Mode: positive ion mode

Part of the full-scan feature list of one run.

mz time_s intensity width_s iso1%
372.886 20 5.6e3 1 -
361.003 20 5.5e3 3 -
646.931 20 5.4e3 1 -
566.894 20 5.2e3 1 -
322.870 20 5.2e3 2 -
291.014 20 5.2e3 1 -
193.036 20 5.2e3 1 -
90.976 20 5.0e3 2 -
540.813 20 4.9e3 2 -
178.058 20 4.2e3 3 -
388.859 20 3.9e3 1 -
834.918 20 3.7e3 1 -
624.937 20 2.8e3 1 -
430.917 20 1.8e4 2 -
464.867 20 1.7e4 1 -
124.922 20 1.7e4 1 -
650.859 20 1.6e4 1 -
412.850 20 1.5e4 1 -
782.742 20 1.4e4 1 -
548.829 20 1.2e4 1 -
714.752 20 1.1e4 1 -
616.816 20 1.1e4 1 -
310.915 20 1.1e4 1 -
684.802 20 8.4e3 1 -
564.802 20 7.7e3 1 -
358.837 20 7.0e3 1 -
836.754 20 6.2e3 1 -
367.965 20 4.8e3 1 -
547.833 20 3.9e3 1 -
380.902 20 3.7e3 2 -
574.999 20 3.1e3 1 -
555.957 20 2.7e3 2 -
563.814 20 2.7e3 1 -
376.974 20 2.3e3 1 -
252.884 20 2.3e3 2 -
523.844 20 4.5e3 2 -
203.932 21 9.5e3 1 -
213.075 21 7.6e3 2 -
197.100 21 5.3e3 2 -
179.091 21 3.6e3 2 -
307.913 21 2.6e3 3 -
196.879 21 1.6e4 1 -
180.904 21 1.5e4 1 -
364.907 21 1.2e4 1 19
164.930 21 8.5e3 2 -
187.957 21 2.6e3 2 -
348.936 21 1.7e4 2 -
353.054 21 1.7e4 2 -
110.071 21 1.5e4 1 -
137.071 21 1.1e4 2 -
169.058 21 1.1e4 1 -
151.047 21 8.9e3 2 -
289.947 21 8.7e3 2 -
350.930 21 4.1e3 1 -
326.977 21 3.7e3 2 -
298.098 21 3.5e3 1 -
339.021 21 2.6e3 1 -
155.042 21 2.4e3 1 -
305.920 22 1.3e4 2 -
291.133 22 1.1e4 1 -
192.025 22 8.3e3 3 -
124.999 22 7.1e3 1 -
442.006 22 7.0e3 2 -
425.882 22 6.7e3 1 -
436.945 22 6.2e3 3 -
265.213 22 5.7e3 1 -
430.010 22 5.2e3 1 -
441.859 22 4.8e3 2 -
298.994 22 4.1e3 2 -
320.977 22 3.7e3 2 -
572.882 22 3.6e3 1 -
409.910 22 3.4e3 2 -
341.990 22 2.9e3 2 -
304.163 22 2.5e3 2 -
253.011 22 9.0e3 3 -
241.032 22 7.2e3 2 -
102.054 22 6.9e3 1 -
533.081 22 6.1e3 2 -
549.057 22 4.1e3 2 -
221.187 22 3.9e3 1 -
323.219 22 3.6e3 1 -
290.965 22 3.4e3 2 -
103.038 22 3.2e3 2 -
340.024 22 3.1e3 3 -
419.863 22 2.8e3 3 -
257.003 22 5.8e3 2 -
283.985 22 4.6e3 2 -
382.080 22 4.0e3 2 -
80.972 22 3.0e3 2 -
383.080 22 2.5e3 2 -
261.104 22 7.6e3 2 -
269.237 22 3.8e3 2 -
262.107 22 3.3e3 2 -
115.051 22 2.4e3 2 -
83.059 22 2.4e3 1 -
114.065 23 1.7e4 2 -
171.148 23 1.5e4 2 -
132.345 23 1.5e4 1 -
527.164 23 1.3e4 1 19
487.035 23 7.3e3 2 15
543.138 23 6.5e3 2 -
471.063 23 6.0e3 2 -
332.098 23 5.0e3 2 -
467.055 23 4.0e3 2 -
154.058 23 3.8e3 2 -
466.057 23 3.7e3 3 -
157.061 23 3.1e3 2 -
274.093 23 2.9e3 2 -
138.055 23 2.4e3 2 -
298.055 23 8.7e3 2 -
346.041 23 8.2e3 2 -
369.252 23 8.0e3 2 -
317.194 23 4.5e3 2 -
70.064 23 2.4e3 2 -
689.219 23 8.7e3 2 25
324.059 23 8.2e3 1 -
362.014 23 5.2e3 2 -
484.282 23 5.1e3 1 -
705.194 23 4.5e3 2 -
102.091 23 4.1e3 1 -
233.027 23 3.8e3 3 -
228.978 23 3.7e3 2 -
212.105 23 3.4e3 2 -
447.171 23 3.1e3 2 -
374.217 23 2.9e3 2 -
867.243 23 2.5e3 2 -
277.103 24 1.3e4 2 -
112.050 24 1.1e4 2 -
230.097 24 1.0e4 2 -
348.072 24 1.0e4 2 -
176.126 24 9.0e3 2 -
174.039 24 8.6e3 2 -
135.030 24 7.8e3 2 -
371.116 24 6.8e3 2 -
279.096 24 5.7e3 3 -
851.270 24 5.2e3 1 -
263.018 24 5.1e3 3 -
385.135 24 3.1e3 2 -
646.047 24 3.0e3 3 -
187.111 24 2.9e3 2 -
361.183 24 2.4e3 2 -
88.020 24 2.3e3 2 -
192.159 24 1.2e4 2 -
172.134 24 1.0e4 2 -
139.049 24 9.6e3 2 -
207.986 24 4.1e3 10 -
166.087 24 4.1e3 2 -
441.112 24 3.5e3 2 -
174.148 24 2.3e3 2 -
192.032 24 1.1e4 2 -
193.931 24 8.8e3 8 -
405.211 24 3.8e3 2 -
261.948 24 2.6e3 3 -
145.050 25 7.5e3 2 -
161.980 25 7.1e3 8 -
223.965 25 4.5e3 7 -
223.962 25 4.7e3 3 -
131.929 25 4.4e3 9 -
163.969 25 3.1e3 8 -
147.113 25 2.5e3 5 -
174.953 25 2.3e3 7 -
218.983 26 1.3e4 7 -
204.997 26 8.5e3 8 -
218.151 26 6.5e3 6 14
307.085 26 4.3e3 3 29
185.115 26 4.2e3 5 -
229.155 26 4.1e3 2 -
307.918 26 2.3e3 3 -
130.526 26 3.1e3 10 -
179.991 27 4.1e3 9 -
233.915 27 2.8e3 8 -
169.036 27 4.1e3 4 -
195.969 27 1.7e4 9 -
266.892 27 3.0e3 4 -
630.076 27 2.9e3 6 -
223.005 27 2.4e3 7 -
646.045 28 6.5e3 4 22
236.999 28 3.1e3 6 -
139.531 28 3.0e3 7 -
172.975 28 7.1e3 4 -
232.013 28 5.5e3 3 -
307.914 28 2.7e3 5 -
112.978 29 3.2e3 4 -
302.936 29 2.4e3 5 -
151.036 29 3.9e3 9 -
216.086 29 2.4e3 6 -
128.951 30 1.7e4 8 -
266.888 30 3.0e3 2 -
156.041 30 5.3e3 9 -
185.023 30 3.4e3 4 -
165.048 30 2.9e3 6 26
123.040 30 4.7e3 6 -
241.976 30 2.4e3 3 -
214.918 31 9.0e3 5 -
160.988 31 4.1e3 4 -
202.183 31 2.7e3 3 -
146.027 31 1.2e4 3 15
192.033 31 9.9e3 3 -
159.968 31 7.1e3 5 -
118.122 31 4.7e3 2 -
273.957 31 1.4e4 2 -
77.038 31 1.3e4 1 -
88.022 31 1.3e4 1 -
258.947 31 3.0e3 2 -
187.061 31 2.6e3 2 -
160.134 32 1.8e4 2 8
190.012 32 1.6e4 2 -
277.103 32 1.0e4 2 -
135.031 32 9.6e3 2 -
182.985 32 4.1e3 7 -
202.038 32 7.8e3 2 -
196.984 32 4.8e3 3 -
515.143 32 4.3e3 2 -
434.119 32 3.8e3 2 -
112.051 33 1.2e4 2 -
371.113 33 7.7e3 2 18
247.048 33 7.1e3 3 -
172.134 33 6.2e3 1 -
368.990 33 4.8e3 2 -
121.040 33 4.6e3 2 -
192.159 33 8.2e3 2 -
223.011 33 3.0e3 3 -
324.059 33 2.9e3 2 -
178.985 33 2.8e3 2 -
216.556 33 2.4e3 3 -
596.167 33 2.3e3 2 42
119.019 33 1.5e4 2 -
173.012 33 6.8e3 2 -
393.001 33 6.6e3 3 -
316.990 33 5.6e3 3 -
206.035 33 5.4e3 3 -
244.971 33 4.6e3 4 -
353.012 33 4.4e3 3 -
146.997 33 4.4e3 3 -
365.005 33 4.3e3 3 -
267.983 33 4.3e3 3 -
185.029 33 4.1e3 2 -
377.024 33 4.1e3 2 -
293.071 33 3.5e3 3 -
85.510 33 2.7e3 3 -
364.063 33 2.6e3 3 -
101.008 33 2.6e3 2 -
177.024 33 2.5e3 5 -
171.539 33 2.4e3 3 -
319.000 33 2.3e3 2 -
309.049 34 1.7e4 2 -
198.038 34 1.4e4 2 -
297.015 34 7.9e3 2 -
154.035 34 7.3e3 3 -
252.988 34 6.3e3 2 -
249.046 34 4.8e3 4 -
180.543 34 4.6e3 3 -
244.968 34 4.5e3 3 -
211.037 34 4.4e3 3 -
459.014 34 4.2e3 3 -
382.031 34 3.7e3 2 -
311.976 34 3.7e3 3 -
315.020 34 3.6e3 2 -
152.522 34 3.2e3 2 -
195.064 34 3.0e3 3 -
408.973 34 3.0e3 3 -
94.516 34 2.8e3 3 -
166.086 34 2.7e3 2 -
326.015 34 2.6e3 1 -
136.025 34 1.8e4 2 -
304.033 34 1.1e4 2 -
278.054 34 9.6e3 2 -
191.982 34 4.9e3 3 -
341.982 34 3.4e3 2 -
354.938 34 3.1e3 4 -
320.977 34 2.9e3 4 -
172.045 34 2.9e3 2 -
144.102 34 2.7e3 2 -
203.520 34 2.5e3 3 -
424.991 34 2.4e3 3 -
346.997 34 1.8e4 3 -
145.050 34 6.7e3 2 -
441.109 34 5.9e3 2 17
158.505 34 5.7e3 3 -
167.511 34 5.5e3 3 -
183.007 34 5.3e3 3 -
174.003 34 4.2e3 2 -
230.001 34 2.5e3 2 -
395.033 34 2.3e3 2 -
302.970 34 8.5e3 4 -
96.045 34 2.9e3 2 -
179.049 35 6.0e3 3 -
330.070 35 3.3e3 3 -
135.028 35 3.2e3 2 -
350.039 35 2.6e3 2 -
439.006 35 2.6e3 3 -
324.045 35 4.8e3 2 -
283.034 35 2.8e3 3 -
444.006 35 2.4e3 2 -
193.003 36 1.7e4 4 -
272.967 36 1.3e4 3 -
346.037 36 8.4e3 3 -
206.023 36 4.4e3 2 -
300.010 36 3.0e3 2 -
482.075 36 2.8e3 2 -
173.523 36 2.8e3 3 -
323.029 36 2.4e3 2 -
401.063 36 2.3e3 3 -
205.021 36 1.6e4 3 -
357.036 36 1.1e4 2 23
374.025 36 9.5e3 2 -
160.029 36 9.3e3 3 -
117.520 36 8.6e3 3 -
408.999 36 7.0e3 2 -
156.020 36 6.2e3 1 -
108.514 36 6.2e3 3 -
311.031 36 6.0e3 2 -
239.009 36 5.9e3 3 -
120.020 36 5.6e3 3 -
88.001 36 3.5e3 2 -
216.020 36 3.4e3 4 -
208.978 36 3.0e3 2 -
394.982 36 2.7e3 2 -
207.022 36 2.5e3 3 -
341.059 36 2.5e3 2 -
237.989 36 1.7e4 4 -
295.065 36 1.0e4 3 -
126.525 36 3.2e3 3 -
94.041 36 3.1e3 3 -
255.997 36 3.0e3 3 -
166.073 38 2.7e3 3 -
258.946 38 6.6e3 6 -
226.958 38 4.4e3 3 -
317.978 38 2.4e3 5 -
404.014 38 2.3e3 7 -
172.957 38 2.4e3 14 -
229.155 39 9.4e3 2 -
165.049 39 4.6e3 2 -
279.092 39 5.4e3 8 -
131.930 39 2.3e3 27 -
241.979 40 3.3e3 2 -
282.119 40 1.3e4 3 11
150.078 40 4.3e3 3 -
405.209 40 4.6e3 3 -
182.986 40 4.3e3 14 -
273.955 40 4.2e3 3 -
130.051 41 1.2e4 4 -
158.154 41 4.2e3 4 -
202.517 41 3.9e3 4 -
273.041 41 3.4e3 2 -
229.976 41 2.7e3 3 -
370.050 41 2.4e3 4 -
136.062 42 1.1e4 5 -
223.032 42 5.4e3 5 -
250.093 42 4.8e3 4 14
241.156 42 6.6e3 4 13
258.946 42 3.7e3 8 -
216.086 42 2.9e3 5 -
139.988 43 4.9e3 26 -
218.980 44 4.6e3 8 -
255.945 45 5.9e3 9 -
345.031 45 3.9e3 10 -
102.014 45 2.3e3 11 -
137.970 45 2.5e3 12 -
257.979 45 4.4e3 9 -
231.910 45 3.0e3 3 -
185.560 45 2.8e3 13 -
154.990 45 7.0e3 161 -
145.004 45 2.7e3 7 -
232.927 46 4.0e3 11 -
220.023 46 3.6e3 2 -
279.910 46 2.6e3 23 -
307.908 46 2.6e3 11 -
146.976 46 2.4e3 3 -
266.882 46 2.3e3 7 -
203.034 46 5.7e3 10 -
112.006 46 4.5e3 76 -
231.907 47 2.7e3 2 -
325.919 47 2.6e3 19 -
279.092 47 5.3e3 3 -
218.977 47 4.8e3 8 -
241.979 47 2.9e3 7 -
206.048 48 1.5e4 5 9
216.086 48 2.8e3 3 -
272.936 48 2.5e3 3 -
222.519 48 2.4e3 4 -
230.889 48 2.3e3 7 -
258.133 48 2.3e3 6 -
412.982 49 4.1e3 6 -
213.512 49 3.4e3 6 -
313.052 50 1.2e4 6 21
192.008 50 6.5e3 6 -
364.067 50 3.5e3 7 -
399.004 50 2.7e3 4 -
397.005 50 2.7e3 6 -
203.007 50 1.4e4 4 -
181.026 50 7.7e3 4 -
347.039 50 7.4e3 6 -
162.530 50 1.3e4 6 -
346.019 50 7.6e3 6 -
380.996 50 5.0e3 6 -
405.057 50 3.6e3 4 -
236.999 50 3.3e3 5 -
388.067 50 2.9e3 6 -
345.001 50 2.6e3 2 -
